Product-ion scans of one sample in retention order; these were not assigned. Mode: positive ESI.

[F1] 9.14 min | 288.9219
90.977 100 | 173.519 25 | 173.528 13 | 90.182 7 | 94.379 6 | 64.478 6 | 59.211 6 | 216.800 6 | 91.704 6 | 61.543 6 | 138.672 6 | 85.817 6 | 110.768 6 | 54.761 6 | 78.997 5 | 129.810 5 | 112.402 5 | 52.498 5

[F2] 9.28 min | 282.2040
250.178 100 | 134.097 9 | 251.183 6

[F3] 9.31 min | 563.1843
90.977 100 | 427.212 13 | 386.241 9 | 433.508 6 | 304.702 6 | 355.418 6 | 328.688 6 | 237.862 6 | 470.871 6 | 94.087 6 | 386.190 6

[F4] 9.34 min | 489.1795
431.174 100 | 413.164 57 | 371.155 21 | 449.188 13 | 98.976 13 | 419.178 10 | 401.168 9 | 432.181 9 | 90.977 8 | 383.156 7 | 437.190 7 | 385.366 7 | 456.915 7 | 414.169 6 | 148.100 6 | 190.971 6 | 184.827 6

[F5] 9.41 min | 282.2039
134.097 100 | 211.137 23 | 52.955 13 | 75.084 12 | 74.052 11 | 105.071 11 | 118.093 10

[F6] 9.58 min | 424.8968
90.977 100 | 220.935 50 | 356.156 8 | 99.945 6 | 94.101 5 | 325.373 5 | 246.903 5 | 85.065 5

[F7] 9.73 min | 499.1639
143.002 100 | 185.012 83 | 158.964 68 | 90.977 61 | 259.064 48 | 124.991 46 | 277.077 39 | 98.976 38 | 453.162 37 | 161.013 34 | 251.061 26 | 265.077 24 | 233.050 23 | 226.953 12 | 295.087 10 | 365.093 9 | 499.166 9 | 471.172 8

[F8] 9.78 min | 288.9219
90.977 100 | 173.527 23 | 173.518 19

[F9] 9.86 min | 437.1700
303.120 100 | 173.522 40 | 90.977 7

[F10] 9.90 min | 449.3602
449.364 100 | 90.977 35 | 309.205 32 | 264.074 17 | 65.891 15 | 70.955 15 | 164.050 14

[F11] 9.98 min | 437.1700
437.173 100 | 90.977 12 | 303.122 11 | 336.711 7 | 63.066 7 | 413.112 6 | 313.934 6 | 346.313 6 | 126.110 5 | 128.066 5

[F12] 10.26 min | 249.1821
84.960 100 | 192.912 41 | 98.976 27 | 210.923 26 | 174.902 23 | 169.139 20 | 144.182 20 | 208.199 20 | 58.983 19 | 233.755 18 | 233.259 18 | 119.952 18

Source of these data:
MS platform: Thermo Fusion
Run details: material: metabolite standards; run type: standard
Title: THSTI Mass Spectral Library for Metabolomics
